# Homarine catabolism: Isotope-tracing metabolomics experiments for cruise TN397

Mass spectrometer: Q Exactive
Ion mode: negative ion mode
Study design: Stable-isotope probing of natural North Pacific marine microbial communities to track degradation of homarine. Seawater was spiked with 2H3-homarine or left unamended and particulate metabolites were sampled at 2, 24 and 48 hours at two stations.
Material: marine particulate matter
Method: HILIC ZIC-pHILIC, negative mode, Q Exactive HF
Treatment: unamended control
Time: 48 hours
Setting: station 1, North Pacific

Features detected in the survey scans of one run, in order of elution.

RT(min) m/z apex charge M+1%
10.82 621.9994 6.4e4 - -
10.82 437.4868 6.2e4 - -
10.82 491.4888 6.0e4 - -
10.82 352.9893 5.8e4 - -
10.82 488.4928 5.4e4 - -
10.82 332.4788 5.0e4 - -
10.82 138.0300 4.1e4 - -
10.82 571.9927 4.0e4 - -
10.82 164.0459 4.0e4 - -
10.82 275.4814 3.8e4 - -
10.83 328.4846 1.6e5 - -
10.83 91.9656 1.3e5 - -
10.83 407.9896 1.1e5 - -
10.83 623.9963 8.6e4 - -
10.83 408.9876 7.7e4 - -
10.83 466.9840 7.0e4 - -
10.83 694.6689 6.6e4 - -
10.83 695.9988 6.2e4 - -
10.83 570.9935 5.6e4 - -
10.83 384.4836 5.5e4 - -
10.83 434.4908 5.3e4 - -
10.83 696.6643 4.7e4 - -
10.83 568.9967 4.0e4 - -
10.83 840.0043 3.9e4 - -
10.83 541.4969 3.8e4 - -
10.86 118.0500 6.8e4 - -
10.86 219.0453 3.7e4 - -
10.88 184.0069 1.9e5 - -
10.88 305.0882 1.0e5 - -
10.88 99.0188 7.2e4 - -
10.89 114.9194 1.4e5 - -
10.89 217.0483 1.3e5 - -
10.91 129.8920 3.1e5 - -
10.92 144.8689 1.7e5 - -
10.92 146.8659 1.6e5 - -
10.92 126.9026 1.4e5 - -
10.92 128.8997 1.3e5 - -
10.94 94.9240 3.9e5 - -
10.94 134.8827 3.3e5 - -
10.94 148.8630 7.1e4 - -
10.96 92.9588 4.4e5 1 15
10.96 159.9046 1.3e5 - -
10.96 100.9700 9.4e4 - -
10.96 108.9364 9.0e4 - -
10.96 112.9845 8.1e4 - -
10.96 330.9194 6.9e4 - -
10.96 312.9088 6.7e4 - -
10.96 286.9123 6.6e4 - -
10.97 210.9315 2.7e5 - -
10.97 135.8939 9.4e4 - -
10.97 132.8669 7.1e4 - -
10.99 136.8908 2.3e5 - -
10.99 122.0349 1.8e5 - -
10.99 61.9982 7.1e4 - -
10.99 209.9340 7.0e4 - -
10.99 97.0183 5.4e4 - -
10.99 150.0301 4.8e4 - -
10.99 133.0591 4.1e4 - -
10.99 480.9092 3.8e4 - -
10.99 98.9137 3.7e4 - -
11.00 126.0022 5.5e4 - -
11.00 167.8361 4.1e4 - -
11.02 90.9702 4.9e5 - -
11.02 170.8327 5.7e4 - -
11.02 164.0459 3.6e4 - -
11.04 99.0188 1.2e5 - -
11.04 169.8334 6.2e4 - -
11.04 74.9608 5.3e4 - -
11.04 225.0892 4.0e4 - -
11.05 61.0020 1.5e5 - -
11.07 132.9834 2.2e5 - -
11.07 113.0346 6.4e4 - -
11.08 90.9702 4.8e5 - -
11.08 122.0349 1.6e5 - -
11.08 61.0359 8.2e4 - -
11.08 61.0270 8.1e4 - -
11.08 150.9496 5.4e4 - -
11.08 167.0570 5.0e4 - -
11.08 165.0775 3.8e4 - -
11.08 82.9599 3.8e4 - -
11.08 78.9657 3.7e4 - -
11.10 190.9745 7.1e4 - -
11.11 154.0615 4.7e4 - -
11.11 212.2363 4.1e4 - -
11.11 135.9701 4.0e4 - -
11.14 108.0193 9.8e4 - -
11.14 206.9522 3.9e4 - -
11.16 214.0800 8.4e4 - -
11.16 61.0270 8.0e4 - -
11.16 84.0273 3.7e4 - -
11.17 61.9982 9.1e4 - -
11.17 210.0593 5.9e4 - -
11.17 116.0343 3.7e4 - -
11.17 77.9685 3.7e4 - -
11.19 166.0537 5.0e5 - -
11.19 172.9763 6.5e4 - -
11.19 93.0003 4.5e4 - -
11.21 95.9750 2.0e5 - -
11.21 134.9597 1.4e5 - -
11.22 154.9467 1.7e5 - -
11.22 145.0135 4.5e4 - -
11.24 119.0605 5.7e4 - -
11.25 85.0284 3.6e5 - -
11.25 61.0025 1.0e5 - -
11.25 165.0401 5.7e4 - -
11.25 312.1305 5.4e4 - -
11.25 157.0115 4.4e4 - -
11.27 87.0076 1.4e5 - -
11.27 213.0736 7.8e4 - -
11.29 237.1245 8.1e4 - -
11.29 173.9570 7.1e4 - -
11.32 61.0267 8.3e4 - -
11.32 143.0706 4.6e4 - -
11.32 215.0564 4.2e4 - -
11.32 137.0459 4.0e4 - -
11.32 211.9120 3.7e4 - -
11.33 89.0233 1.1e5 - -
11.35 122.0350 2.4e5 - -
11.35 175.0619 1.5e5 - -
11.35 160.0509 1.0e5 - -
11.35 158.0466 9.2e4 - -
11.35 347.0324 4.5e4 - -
11.35 193.0137 4.2e4 - -
11.35 199.1701 4.2e4 - -
11.35 110.0237 3.9e4 - -
11.38 61.0007 4.6e5 - -
11.38 289.0420 2.2e5 1 18
11.38 61.0361 9.7e4 - -
11.38 164.0459 5.0e4 - -
11.38 201.0779 3.7e4 - -
11.40 535.1521 4.5e5 1 22
11.40 76.0028 6.6e4 - -
11.40 307.0523 6.0e4 - -
11.40 135.9701 5.2e4 - -
11.40 325.0189 4.6e4 - -
11.40 557.1204 4.5e4 - -
11.41 96.0556 1.6e5 - -
11.41 115.0390 1.5e5 - -
11.41 441.0376 1.3e5 - -
11.41 216.0890 8.1e4 - -
11.41 190.0730 7.6e4 - -
11.41 133.0591 7.2e4 - -
11.41 88.0393 7.1e4 - -
11.41 135.0668 6.5e4 - -
11.41 200.0938 6.4e4 - -
11.41 135.0555 6.0e4 - -
11.41 166.0616 5.9e4 - -
11.41 140.0457 5.8e4 - -
11.41 156.0560 5.3e4 - -
11.41 92.0325 5.0e4 - -
11.41 228.0698 4.7e4 - -
11.41 162.0778 4.4e4 - -
11.41 112.0142 4.2e4 - -
11.43 289.0545 8.0e4 - -
11.43 237.0615 6.3e4 - -
11.43 158.0716 4.5e4 - -
11.43 84.0273 4.1e4 - -
11.43 143.0343 4.1e4 - -
11.47 122.0349 1.5e5 - -
11.47 127.0504 8.4e4 - -
11.49 173.0450 2.6e5 - -
11.49 331.1152 8.1e4 - -
11.49 205.1595 6.8e4 - -
11.49 171.1384 6.5e4 - -
11.49 82.9598 3.8e4 - -
11.50 243.0990 6.9e4 - -
11.50 131.0454 6.9e4 - -
11.52 99.0077 4.6e4 - -
11.54 61.0270 9.3e4 - -
11.54 210.0783 3.7e4 - -
11.55 121.0285 3.9e5 - -
11.55 219.0507 5.8e4 - -
11.55 112.0394 4.9e4 - -
11.57 76.9869 1.9e5 - -
11.57 160.0622 5.5e4 - -
11.58 171.0058 6.2e4 - -
11.58 129.0297 4.6e4 - -
11.60 103.0390 5.2e4 - -
11.60 137.0459 4.1e4 - -
11.60 115.0503 4.0e4 - -
11.61 318.0962 5.5e4 - -
11.61 117.9277 4.3e4 - -
11.61 98.0348 4.2e4 - -
11.63 170.9963 6.4e4 - -
11.63 235.9536 6.3e4 - -
11.63 143.0343 4.3e4 - -
11.64 152.9704 9.7e4 - -
11.64 174.0780 4.7e4 - -
11.64 123.9872 4.3e4 - -
11.64 146.0544 4.3e4 - -
11.64 164.0823 3.7e4 - -
11.64 94.9630 3.7e4 - -
11.66 61.1152 2.1e5 - -
11.66 77.9685 6.4e4 - -
11.66 169.0977 3.7e4 - -
11.67 96.9838 1.4e5 - -
11.67 150.9373 5.2e4 - -
11.67 228.0699 5.0e4 - -
11.67 174.9615 4.9e4 - -
11.67 192.9507 4.1e4 - -
11.69 134.9597 2.9e5 1 15
11.70 441.1253 5.2e4 - -
11.70 226.9155 3.8e4 - -
11.72 115.0754 4.2e5 - -
11.72 173.9570 2.5e5 - -
11.72 194.9056 2.1e5 - -
11.72 174.9542 1.9e5 - -
11.72 310.9024 9.5e4 - -
11.72 130.9564 8.1e4 - -
11.72 155.9462 6.8e4 - -
11.72 124.0339 4.9e4 - -
11.73 210.9315 3.4e5 - -
11.73 75.0076 2.8e5 - -
11.73 104.0343 7.1e4 - -
11.73 99.0441 4.8e4 - -
11.77 232.9247 2.6e5 - -
11.77 286.9124 1.7e5 - -
11.77 209.9340 1.1e5 - -
11.77 288.9092 6.5e4 - -
11.77 212.9376 5.6e4 - -
11.77 195.9056 5.5e4 - -
11.78 61.0270 9.8e4 - -
11.78 283.2647 9.8e4 - -
11.78 346.0563 8.5e4 - -
11.78 78.9657 6.4e4 - -
11.78 292.8921 6.1e4 - -
11.80 122.0350 2.5e5 - -
11.80 99.0189 1.6e5 - -
11.80 146.0352 8.6e4 - -
11.80 158.0465 5.0e4 - -
11.80 166.0615 5.0e4 - -
11.80 80.0107 5.0e4 - -
11.80 94.0037 4.8e4 - -
11.80 174.0667 4.8e4 - -
11.80 95.0604 4.6e4 - -
11.80 164.0459 4.6e4 - -
11.80 84.0273 3.7e4 - -
11.81 214.0483 9.4e4 - -
11.81 104.0244 5.0e4 - -
11.84 61.0019 1.9e5 - -
11.86 116.9275 3.5e5 - -
11.86 88.0029 1.4e5 - -
11.86 61.0272 7.3e4 - -
11.87 167.0570 4.2e4 - -
11.89 137.0460 3.9e4 - -
11.92 214.0801 8.5e4 - -
11.93 102.0549 1.2e5 - -
11.93 94.9307 5.7e4 - -
11.93 212.2359 4.5e4 - -
11.95 188.0563 8.8e4 - -
11.95 135.9701 5.6e4 - -
11.95 164.0824 4.7e4 - -
11.97 213.0737 9.6e4 - -
11.97 172.9763 5.1e4 - -
11.97 116.0788 4.3e4 - -
11.97 199.1700 3.8e4 - -
11.98 164.0711 6.7e4 - -
12.01 115.0754 4.0e5 - -
12.01 99.0440 4.9e4 - -
12.04 99.0189 1.9e5 - -
12.04 225.0891 4.3e4 - -
12.04 126.0300 4.2e4 - -
12.06 105.0448 3.6e5 - -
12.06 122.0350 2.5e5 - -
12.06 93.0083 2.1e5 - -
12.06 177.0776 1.3e5 - -
12.06 228.0698 5.4e4 - -
12.06 150.0301 4.4e4 - -
12.06 204.0885 3.9e4 - -
12.09 244.0165 5.7e4 - -
12.09 93.0003 5.6e4 - -
12.09 202.0032 5.3e4 - -
12.09 157.0115 4.8e4 - -
12.09 320.0116 4.8e4 - -
12.09 156.0562 3.9e4 - -
12.10 61.0270 6.9e4 - -
12.10 112.0142 5.3e4 - -
12.12 315.0688 4.8e4 - -
12.12 226.0183 4.5e4 - -
12.13 87.0076 1.4e5 - -
12.13 61.0368 6.4e4 - -
12.15 186.0254 2.3e5 - -
12.15 194.9965 1.9e5 - -
12.16 377.0862 1.1e5 - -
12.16 82.9598 4.0e4 - -
12.18 76.9869 2.7e5 - -
12.18 168.0272 7.8e4 - -
12.18 170.9963 5.7e4 - -
12.18 78.9657 4.2e4 - -
12.18 116.0343 4.1e4 - -
12.20 181.0137 1.5e5 - -
12.21 101.0597 2.3e5 - -
12.21 210.0784 4.1e4 - -
12.21 158.0716 4.1e4 - -
12.24 317.0552 2.8e5 1 18
12.24 61.0361 9.0e4 - -
12.24 113.0234 5.6e4 - -
12.26 87.0440 3.9e5 - -
12.26 174.0780 6.0e4 - -
12.26 191.0570 5.0e4 - -
12.26 174.0667 4.2e4 - -
12.26 225.0891 4.1e4 - -
12.26 151.0506 3.9e4 - -
12.30 131.0341 3.3e5 1 9
12.30 84.0273 5.0e4 - -
12.30 191.9751 3.7e4 - -
12.32 122.0350 2.6e5 - -
12.32 137.0459 4.5e4 - -
12.33 158.0466 5.8e4 - -
12.33 95.0603 3.7e4 - -
12.35 95.9791 5.0e5 - -
12.35 76.9902 2.9e5 - -
12.35 214.0806 1.0e5 - -
12.35 131.0817 6.6e4 - -
12.35 150.9373 3.8e4 - -
12.37 212.2358 4.3e4 - -
12.38 94.0036 7.1e4 - -
12.38 93.0186 4.3e4 - -
12.41 196.0626 3.8e4 - -
12.44 88.0393 9.4e4 - -
12.44 199.1700 3.7e4 - -
12.46 66.0085 2.7e5 - -
12.46 112.9982 1.4e5 - -
12.46 215.0740 1.2e5 - -
12.46 210.0593 8.6e4 - -
12.46 200.0938 5.2e4 - -
12.46 82.9598 4.7e4 - -
12.46 225.0892 4.1e4 - -
12.47 122.0349 3.1e5 - -
12.47 141.0006 7.3e4 - -
12.47 158.0716 6.0e4 - -
12.47 169.0514 5.1e4 - -
12.47 151.0393 4.7e4 - -
12.47 94.0400 4.2e4 - -
12.47 178.0616 4.0e4 - -
12.49 172.0096 6.2e4 - -
12.49 112.0394 6.1e4 - -
12.49 165.0407 4.0e4 - -
12.50 77.9685 4.0e4 - -
12.52 61.0271 1.1e5 - -
12.52 115.0027 4.9e4 - -
12.52 117.9277 4.7e4 - -
12.53 429.1255 1.1e5 - -
12.53 148.0621 4.9e4 - -
12.55 120.0193 9.0e4 - -
12.55 164.0823 5.7e4 - -
12.55 113.0234 5.5e4 - -
12.55 191.0932 5.4e4 - -
12.55 68.0242 5.2e4 - -
12.55 137.0460 4.6e4 - -
12.55 228.0889 4.0e4 - -
12.58 61.0174 4.5e5 - -
12.60 203.0935 4.6e4 - -
12.61 188.0574 4.1e4 - -
12.63 61.0044 6.8e4 - -
12.64 115.0503 4.1e4 - -
12.66 214.0807 8.9e4 - -
12.66 126.0300 5.1e4 - -
12.66 156.9425 3.8e4 - -
12.68 117.0911 6.7e4 - -
12.71 198.9558 4.0e4 - -
12.72 91.0389 5.6e4 - -
12.74 61.0172 3.7e5 - -
12.74 61.0024 1.5e5 - -
12.75 165.0187 1.9e5 - -
12.75 151.0393 4.2e4 - -
12.75 203.0933 3.8e4 - -
12.77 136.0507 4.5e5 - -
12.77 105.0448 4.1e5 - -
12.77 122.0350 3.7e5 - -
12.77 138.0664 2.1e5 - -
12.77 183.0671 7.5e4 - -
12.77 107.0370 7.4e4 - -
12.77 200.0938 6.9e4 - -
12.77 84.0273 5.8e4 - -
12.77 155.0356 4.0e4 - -
12.77 80.0107 3.8e4 - -
12.79 190.0729 9.2e4 - -
12.79 202.0732 8.2e4 - -
12.79 132.0194 4.0e4 - -
12.79 126.0300 4.0e4 - -
12.80 214.0802 7.3e4 - -
12.82 129.0184 8.5e4 - -
12.85 137.0459 6.5e4 - -
12.85 112.9845 4.5e4 - -
12.85 91.0389 3.7e4 - -
12.86 138.0188 1.1e5 - -
12.86 199.1700 4.6e4 - -
12.88 147.0290 3.8e5 - -
12.88 103.0390 5.6e4 - -
12.88 171.0058 5.5e4 - -
12.93 205.1595 6.6e4 - -
12.93 61.0059 5.5e4 - -
12.93 116.0343 4.6e4 - -
12.94 122.0349 2.9e5 - -
12.94 108.0556 1.1e5 - -
12.94 323.0290 5.7e4 - -
12.94 99.0077 5.2e4 - -
12.94 193.0727 4.6e4 - -
12.94 132.0194 4.3e4 - -
